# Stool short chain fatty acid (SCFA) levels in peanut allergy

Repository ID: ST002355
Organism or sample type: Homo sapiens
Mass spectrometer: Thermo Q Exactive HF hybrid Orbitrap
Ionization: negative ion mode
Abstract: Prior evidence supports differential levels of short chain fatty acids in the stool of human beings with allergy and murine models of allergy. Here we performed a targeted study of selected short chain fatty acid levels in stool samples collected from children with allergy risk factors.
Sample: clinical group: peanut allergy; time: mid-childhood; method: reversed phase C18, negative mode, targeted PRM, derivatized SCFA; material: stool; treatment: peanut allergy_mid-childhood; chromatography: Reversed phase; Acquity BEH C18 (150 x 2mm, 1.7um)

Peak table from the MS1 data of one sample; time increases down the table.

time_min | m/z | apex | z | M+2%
9.01 | 173.1174 | 9.0e3 | - | -
9.02 | 234.1575 | 6.7e3 | - | -
9.02 | 344.1251 | 6.6e3 | - | -
9.03 | 377.8667 | 6.5e3 | - | -
9.03 | 259.1184 | 6.3e3 | - | -
9.04 | 215.0092 | 2.3e4 | - | -
9.04 | 257.1755 | 7.2e3 | - | -
9.04 | 389.8913 | 7.1e3 | - | -
9.04 | 393.8934 | 6.6e3 | - | -
9.05 | 356.1616 | 9.2e3 | - | -
9.05 | 403.8781 | 8.6e3 | - | -
9.05 | 198.9218 | 7.0e3 | - | -
9.05 | 263.8891 | 6.5e3 | - | -
9.05 | 327.9736 | 7.5e3 | - | -
9.05 | 328.1302 | 7.3e3 | - | -
9.06 | 162.8380 | 6.8e3 | - | -
9.06 | 162.0186 | 6.3e3 | - | -
9.06 | 214.0180 | 8.8e3 | - | -
9.06 | 366.8745 | 8.2e3 | - | -
9.06 | 170.8322 | 6.9e3 | - | -
9.07 | 257.8188 | 1.3e4 | - | -
9.07 | 313.8802 | 6.3e3 | - | -
9.08 | 330.8988 | 1.4e4 | - | -
9.08 | 352.9118 | 6.4e3 | - | -
9.08 | 358.1772 | 2.5e4 | - | -
9.08 | 342.1765 | 8.0e3 | - | -
9.08 | 174.0010 | 7.6e3 | - | -
9.08 | 411.8933 | 7.4e3 | - | -
9.09 | 401.1212 | 2.0e4 | - | -
9.09 | 388.1822 | 1.0e4 | - | -
9.09 | 359.1703 | 9.5e3 | - | -
9.09 | 319.8887 | 7.2e3 | - | -
9.10 | 470.1426 | 9.1e3 | - | -
9.10 | 344.9786 | 9.7e3 | - | -
9.11 | 426.8479 | 6.3e3 | - | -
9.11 | 478.1244 | 1.4e4 | - | -
9.12 | 326.1145 | 1.1e4 | - | -
9.12 | 310.8618 | 6.6e3 | - | -
9.12 | 173.9767 | 3.2e4 | - | -
9.12 | 318.8745 | 1.1e4 | - | -
9.12 | 369.1374 | 9.7e3 | - | -
9.12 | 214.1068 | 6.7e3 | - | -
9.13 | 243.1475 | 9.0e3 | - | -
9.13 | 307.1497 | 7.0e3 | - | -
9.13 | 443.2566 | 6.8e3 | - | -
9.13 | 475.2673 | 1.4e4 | - | -
9.13 | 393.0989 | 9.5e3 | - | -
9.13 | 337.8887 | 6.4e3 | - | -
9.14 | 407.2800 | 2.1e4 | 1 | -
9.14 | 242.8745 | 1.3e4 | - | -
9.14 | 312.9350 | 6.8e3 | - | -
9.14 | 222.0514 | 1.7e4 | - | -
9.14 | 151.0389 | 1.6e4 | - | -
9.14 | 180.0405 | 6.3e3 | - | -
9.14 | 236.8868 | 6.2e3 | - | -
9.15 | 324.1754 | 3.2e4 | - | -
9.15 | 454.2889 | 1.6e4 | - | -
9.15 | 315.1438 | 1.1e4 | - | -
9.15 | 187.0602 | 6.5e3 | - | -
9.15 | 255.8217 | 1.4e4 | - | -
9.15 | 244.8877 | 7.0e3 | - | -
9.15 | 380.1592 | 6.6e3 | - | -
9.15 | 478.1325 | 6.4e3 | - | -
9.15 | 449.1226 | 6.3e3 | - | -
9.16 | 314.8736 | 1.3e4 | - | -
9.16 | 443.0955 | 9.6e3 | - | -
9.16 | 285.1705 | 6.9e3 | - | -
9.16 | 415.1371 | 2.6e4 | - | -
9.16 | 285.1163 | 2.0e4 | - | -
9.16 | 321.1567 | 8.0e3 | - | -
9.16 | 219.9494 | 7.4e3 | - | -
9.16 | 382.8610 | 6.8e3 | - | -
9.17 | 408.2236 | 1.1e4 | - | -
9.17 | 461.1590 | 8.8e3 | - | -
9.17 | 201.0761 | 7.4e3 | - | -
9.17 | 451.1136 | 7.4e3 | - | -
9.17 | 327.1907 | 7.0e3 | - | -
9.17 | 187.8727 | 6.6e3 | - | -
9.17 | 152.0341 | 1.1e4 | - | -
9.17 | 237.1008 | 9.6e3 | - | -
9.17 | 447.1433 | 9.3e3 | - | -
9.17 | 255.1597 | 6.6e3 | - | -
9.17 | 447.1070 | 6.5e3 | - | -
9.17 | 287.1861 | 6.2e3 | - | -
9.18 | 275.0746 | 2.5e4 | - | -
9.19 | 274.0776 | 2.1e4 | - | -
9.19 | 328.1303 | 7.6e3 | - | -
9.20 | 339.1267 | 2.3e4 | - | -
9.20 | 464.8782 | 7.4e3 | - | -
9.20 | 352.9118 | 7.0e3 | - | -
9.20 | 339.1095 | 2.3e4 | - | -
9.20 | 160.9344 | 1.5e4 | - | -
9.20 | 255.1235 | 1.1e4 | - | -
9.21 | 372.1564 | 2.7e4 | - | -
9.21 | 427.0768 | 2.6e4 | - | -
9.21 | 327.1632 | 1.8e4 | - | -
9.21 | 265.1476 | 1.4e4 | - | -
9.21 | 340.2029 | 1.2e4 | - | -
9.21 | 265.0303 | 1.1e4 | - | -
9.21 | 360.1566 | 2.6e4 | - | -
9.21 | 335.1472 | 2.5e4 | - | -
9.21 | 288.9530 | 1.4e4 | - | -
9.21 | 439.1405 | 1.4e4 | - | -
9.21 | 174.9150 | 1.4e4 | - | -
9.21 | 150.9457 | 1.2e4 | - | -
9.22 | 327.0842 | 3.0e4 | - | -
9.23 | 372.0221 | 3.0e4 | - | -
9.23 | 448.0412 | 2.4e4 | - | -
9.24 | 362.0898 | 2.4e4 | - | -
9.24 | 283.0487 | 2.4e4 | - | -
9.25 | 325.0861 | 3.2e4 | - | -
9.25 | 284.1311 | 3.2e4 | - | -
9.25 | 321.1760 | 2.6e4 | - | -
9.25 | 174.9136 | 2.3e4 | - | -
9.25 | 382.0509 | 2.1e4 | - | -
9.25 | 389.0766 | 3.3e4 | - | -
9.25 | 375.1182 | 3.2e4 | - | -
9.25 | 283.2184 | 2.1e4 | - | -
9.25 | 156.8944 | 1.6e4 | - | -
9.26 | 229.1649 | 3.1e4 | - | -
9.26 | 341.1601 | 2.5e4 | - | -
9.26 | 417.1120 | 2.3e4 | - | -
9.26 | 345.0850 | 2.3e4 | - | -
9.26 | 227.9662 | 1.6e4 | - | -
9.27 | 344.1404 | 3.2e4 | - | -
9.27 | 342.1307 | 3.2e4 | - | -
9.27 | 339.0527 | 2.9e4 | - | -
9.27 | 278.1180 | 2.8e4 | - | -
9.27 | 421.0804 | 2.3e4 | - | -
9.27 | 174.9961 | 2.1e4 | - | -
9.27 | 208.9328 | 1.8e4 | - | -
9.27 | 180.9288 | 1.4e4 | - | -
9.27 | 346.0460 | 2.3e4 | - | -
9.27 | 401.9252 | 2.1e4 | - | -
9.28 | 241.1352 | 3.0e4 | - | -
9.28 | 168.0291 | 1.5e4 | - | -
9.29 | 244.2198 | 2.1e4 | - | -
9.29 | 447.1268 | 1.8e4 | - | -
9.29 | 180.8987 | 1.2e4 | - | -
9.29 | 246.9647 | 1.2e4 | - | -
9.29 | 235.8606 | 1.0e4 | - | -
9.29 | 239.1285 | 9.4e3 | - | -
9.29 | 218.9337 | 7.8e3 | - | -
9.29 | 230.8994 | 2.2e4 | - | -
9.29 | 172.0969 | 1.5e4 | - | -
9.29 | 224.9208 | 1.4e4 | - | -
9.29 | 322.8865 | 1.3e4 | - | -
9.29 | 379.9215 | 1.1e4 | - | -
9.29 | 162.9113 | 1.1e4 | - | -
9.29 | 282.9361 | 1.0e4 | - | -
9.29 | 286.9080 | 9.0e3 | - | -
9.29 | 385.8796 | 8.7e3 | - | -
9.30 | 182.8991 | 1.4e4 | - | -
9.30 | 343.0424 | 1.1e4 | - | -
9.30 | 187.0603 | 6.7e3 | - | -
9.30 | 165.0546 | 1.4e4 | - | -
9.30 | 427.8580 | 1.3e4 | - | -
9.30 | 364.8774 | 1.2e4 | - | -
9.30 | 469.9125 | 9.2e3 | - | -
9.30 | 217.8649 | 2.9e4 | - | -
9.30 | 257.1026 | 1.3e4 | - | -
9.30 | 336.1392 | 1.0e4 | - | -
9.30 | 255.1234 | 9.6e3 | - | -
9.31 | 209.8331 | 1.5e4 | - | -
9.31 | 297.9003 | 1.3e4 | - | -
9.31 | 237.1009 | 1.1e4 | - | -
9.31 | 190.9464 | 1.1e4 | - | -
9.31 | 324.8819 | 1.0e4 | - | -
9.31 | 356.9237 | 9.8e3 | - | -
9.31 | 189.0759 | 6.6e3 | - | -
9.31 | 163.8963 | 2.9e4 | - | -
9.31 | 383.1110 | 1.6e4 | - | -
9.31 | 294.9147 | 1.6e4 | - | -
9.31 | 160.9344 | 1.5e4 | - | -
9.31 | 318.8744 | 1.1e4 | - | -
9.31 | 309.8793 | 1.1e4 | - | -
9.31 | 199.0580 | 1.1e4 | - | -
9.31 | 315.1438 | 9.4e3 | - | -
9.31 | 344.1251 | 8.8e3 | - | -
9.31 | 201.1488 | 8.7e3 | - | -
9.31 | 196.9210 | 7.3e3 | - | -
9.31 | 432.8647 | 7.2e3 | - | -
9.31 | 176.8163 | 7.1e3 | - | -
9.31 | 249.9342 | 6.8e3 | - | -
9.32 | 274.0776 | 2.4e4 | - | -
9.32 | 349.9371 | 2.0e4 | - | -
9.32 | 323.9089 | 2.0e4 | - | -
9.32 | 299.9187 | 2.0e4 | - | -
9.32 | 361.2019 | 1.6e4 | - | -
9.32 | 433.8706 | 1.5e4 | - | -
9.32 | 361.1292 | 1.2e4 | - | -
9.32 | 261.8921 | 8.4e3 | - | -
9.32 | 282.1092 | 7.6e3 | - | -
9.32 | 313.1114 | 6.4e3 | - | -
9.32 | 241.8916 | 1.9e4 | - | -
9.32 | 301.9178 | 1.3e4 | - | -
9.32 | 339.9082 | 8.1e3 | - | -
9.33 | 273.1705 | 1.8e4 | - | -
9.33 | 187.9335 | 1.2e4 | - | -
9.33 | 185.0810 | 9.8e3 | - | -
